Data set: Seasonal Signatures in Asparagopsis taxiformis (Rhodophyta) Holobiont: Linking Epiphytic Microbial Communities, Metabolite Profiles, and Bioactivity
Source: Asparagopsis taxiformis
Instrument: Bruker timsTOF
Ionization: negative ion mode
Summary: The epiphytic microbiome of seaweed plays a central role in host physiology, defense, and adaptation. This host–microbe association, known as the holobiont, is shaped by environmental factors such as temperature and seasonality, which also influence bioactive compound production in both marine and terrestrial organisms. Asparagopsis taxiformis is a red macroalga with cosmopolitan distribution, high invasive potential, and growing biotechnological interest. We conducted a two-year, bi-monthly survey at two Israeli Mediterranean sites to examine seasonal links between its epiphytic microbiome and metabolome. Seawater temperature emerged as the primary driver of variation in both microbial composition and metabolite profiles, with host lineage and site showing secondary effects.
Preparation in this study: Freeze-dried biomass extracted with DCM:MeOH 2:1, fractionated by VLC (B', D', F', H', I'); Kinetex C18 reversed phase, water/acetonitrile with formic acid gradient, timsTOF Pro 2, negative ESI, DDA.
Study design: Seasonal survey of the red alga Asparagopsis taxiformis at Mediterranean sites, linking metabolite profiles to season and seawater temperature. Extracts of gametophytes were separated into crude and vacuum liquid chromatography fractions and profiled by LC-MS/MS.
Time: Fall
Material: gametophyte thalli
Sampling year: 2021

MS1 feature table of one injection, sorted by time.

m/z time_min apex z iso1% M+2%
310.8782 0.19 1.3e3 - - -
143.9157 0.23 1.5e3 - - -
204.9135 0.23 1.3e3 - - -
176.9035 0.47 3.2e3 - - -
115.0399 0.47 2.9e3 - - -
296.8004 0.50 2.9e3 - - -
196.0282 0.50 2.4e3 - - -
273.0131 0.56 3.2e3 - - -
396.7183 0.56 2.8e3 - - -
284.8207 0.56 2.6e3 - - -
256.8254 0.59 3.3e3 - - -
412.7325 0.59 3.2e3 - - -
392.7249 0.59 2.9e3 - - -
202.8357 0.63 3.3e3 - - -
198.8400 0.63 3.1e3 - - -
361.8218 0.63 1.5e3 - - -
378.7084 0.63 1.5e3 - - -
255.2332 0.66 1.9e3 - - -
312.8232 0.68 2.7e3 - - -
359.8239 0.68 2.1e3 - - -
227.8306 0.68 2.0e3 - - -
342.6751 0.68 1.9e3 - - -
194.9425 0.68 1.3e3 - - -
388.6631 0.71 3.1e3 - - -
446.6404 0.71 2.2e3 - - -
517.5658 0.71 2.1e3 - - -
515.5680 0.74 2.1e3 - - -
426.6941 0.74 1.7e3 - - -
392.6610 0.76 2.1e3 - - -
439.6476 0.76 1.4e3 - - -
169.9501 0.81 2.0e3 - - -
203.0235 0.96 1.8e3 - - -
246.9295 1.10 1.8e3 - - -
111.0451 1.32 2.4e3 - - -
156.9433 1.56 1.8e3 - - -
250.7538 1.56 1.5e3 - - -
146.9489 1.58 2.2e3 - - -
252.7514 1.58 1.2e3 - - -
362.8176 1.60 2.3e3 - - -
174.9927 1.60 2.0e3 - - -
264.9268 1.94 1.4e3 - - -
174.9927 2.20 1.7e3 - - -
100.9859 2.28 1.4e3 - - -
188.9056 2.52 1.3e3 - - -
156.9430 2.68 1.5e3 - - -
312.9143 2.76 1.5e3 - - -
162.9202 2.81 1.2e3 - - -
164.8995 2.88 1.2e3 - - -
194.9060 3.04 2.2e3 - - -
288.8873 3.04 1.9e3 - - -
174.9925 3.33 1.5e3 - - -
306.8976 3.43 1.3e3 - - -
188.9056 3.55 1.2e3 - - -
288.8873 3.57 2.2e3 - - -
204.9132 3.60 1.1e3 - - -
248.8146 3.62 2.3e3 - - -
306.8975 3.69 1.6e3 - - -
262.9076 3.72 1.4e3 - - -
250.8126 3.76 1.9e3 - - -
328.8797 3.79 3.1e3 - - -
246.9300 3.84 1.3e3 - - -
162.9013 3.88 1.7e3 - - -
160.9223 3.89 1.2e3 - - -
120.9096 3.93 1.5e3 - - -
164.8992 3.93 1.5e3 - - -
274.8207 3.98 1.7e3 - - -
500.8155 3.98 1.5e3 - - -
394.8510 4.00 3.4e3 - - -
265.1424 4.00 1.8e3 - - -
156.9432 4.03 1.8e3 - - -
138.0198 4.06 2.0e3 - - -
434.8439 4.12 1.8e3 - - -
350.8703 4.18 1.3e3 - - -
193.0869 4.24 1.5e3 - - -
440.8604 4.24 1.5e3 - - -
144.9649 4.24 1.3e3 - - -
142.9173 4.27 1.4e3 - - -
140.9190 4.27 1.2e3 - - -
188.9053 4.32 1.4e3 - - -
244.9056 4.34 1.2e3 - - -
214.8350 4.42 1.2e3 - - -
228.8330 4.42 1.1e3 - - -
440.8606 4.48 1.5e3 - - -
398.8098 4.49 1.3e3 - - -
271.1189 4.54 1.6e3 - - -
350.8706 4.54 1.5e3 - - -
440.7284 4.56 2.1e3 - - -
282.7755 4.56 2.0e3 - - -
438.7305 4.56 2.0e3 - - -
284.7735 4.58 1.7e3 - - -
204.9133 4.58 1.6e3 - - -
310.8777 4.61 1.1e3 - - -
273.1345 4.68 2.1e3 - - -
143.1078 4.70 2.4e3 - - -
225.1134 4.72 1.6e3 - - -
162.9012 4.72 1.3e3 - - -
257.1399 4.73 2.0e3 - - -
548.6857 4.75 1.5e3 - - -
182.9888 4.75 1.4e3 - - -
436.6667 4.77 2.3e3 - - -
444.6580 4.77 1.8e3 - - -
221.1183 4.77 1.6e3 - - -
332.7418 4.77 1.6e3 - - -
244.9062 4.77 1.1e3 - - -
242.1768 4.79 3.0e3 - - -
330.7438 4.79 1.9e3 - - -
177.0922 4.81 2.9e3 - - -
241.1086 4.82 1.9e3 - - -
253.1450 4.86 3.1e3 - - -
205.0875 4.88 1.6e3 - - -
116.8933 4.92 2.0e3 - - -
332.7194 4.92 1.9e3 - - -
332.8381 4.95 1.1e3 - - -
236.0965 4.97 2.8e3 - - -
516.8558 4.99 1.5e3 - - -
550.6842 4.99 1.1e3 - - -
169.1231 5.01 1.9e3 - - -
330.8402 5.01 1.3e3 - - -
118.9115 5.03 2.2e3 - - -
154.1239 5.05 3.1e3 - - -
301.0086 5.05 1.7e3 - - -
226.8738 5.05 1.4e3 - - -
376.8336 5.08 3.0e3 - - -
372.8376 5.08 2.9e3 - - -
303.0068 5.08 1.9e3 - - -
224.8758 5.08 1.5e3 - - -
142.9174 5.10 1.9e3 - - -
179.1077 5.10 1.5e3 - - -
292.8456 5.10 1.2e3 - - -
396.8116 5.10 1.2e3 - - -
255.2332 5.12 1.4e3 - - -
178.8443 5.16 3.0e3 - - -
180.8422 5.16 3.0e3 - - -
299.0449 5.16 1.9e3 - - -
241.1083 5.16 1.4e3 - - -
286.7399 5.23 1.4e3 - - -
332.8386 5.23 1.3e3 - - -
221.0673 5.28 2.8e3 - - -
301.0515 5.28 1.4e3 - - -
241.0750 5.28 1.4e3 - - -
261.0598 5.31 2.7e3 - - -
140.9193 5.31 1.7e3 - - -
210.1137 5.33 2.4e3 - - -
434.6915 5.33 2.1e3 - - -
308.7590 5.33 1.8e3 - - -
432.6936 5.36 2.6e3 - - -
310.7571 5.36 1.9e3 - - -
636.9997 5.36 1.6e3 - - -
389.0940 5.39 2.6e3 - - -
333.2102 5.39 1.7e3 - - -
388.6859 5.39 1.6e3 - - -
181.0872 5.39 1.3e3 - - -
251.0928 5.41 3.1e3 - - -
432.8800 5.41 3.0e3 - - -
304.9685 5.41 2.5e3 - - -
420.6756 5.41 2.2e3 - - -
165.0919 5.41 2.0e3 - - -
390.6835 5.41 2.0e3 - - -
193.0870 5.44 3.0e3 - - -
546.1128 5.44 2.7e3 - - -
392.6811 5.44 1.6e3 - - -
310.1739 5.44 1.4e3 - - -
375.1000 5.46 3.3e3 - - -
373.1015 5.46 3.3e3 - - -
416.6800 5.46 2.3e3 - - -
220.1469 5.49 3.1e3 - - -
461.1145 5.49 1.4e3 - - -
430.6954 5.51 1.8e3 - - -
235.1343 5.51 1.6e3 - - -
621.0217 5.53 1.2e3 - - -
396.8121 5.55 1.2e3 - - -
292.8457 5.57 1.4e3 - - -
210.1135 5.59 2.5e3 - - -
161.1004 5.59 2.1e3 - - -
120.9094 5.59 2.0e3 - - -
290.8476 5.60 1.3e3 - - -
333.0167 5.64 2.6e3 - - -
331.0185 5.64 2.6e3 - - -
211.0976 5.64 1.2e3 - - -
312.8231 5.65 1.3e3 - - -
117.9287 5.65 1.2e3 - - -
572.5506 5.67 2.3e3 - - -
492.5942 5.67 2.0e3 - - -
574.5486 5.67 1.9e3 - - -
494.5917 5.67 1.8e3 - - -
172.9103 5.67 1.7e3 - - -
398.8107 5.67 1.0e3 - - -
626.5969 5.69 2.2e3 - - -
224.8760 5.69 1.4e3 - - -
628.5949 5.71 2.4e3 - - -
195.1393 5.71 2.1e3 - - -
328.8801 5.71 1.8e3 - - -
363.0094 5.74 1.6e3 - - -
748.9340 5.78 2.5e3 - - -
794.9219 5.78 2.2e3 - - -
394.8515 5.78 1.4e3 - - -
203.1076 5.80 2.3e3 - - -
221.1188 5.80 2.2e3 - - -
431.0472 5.82 2.6e3 - - -
254.1118 5.84 1.6e3 - - -
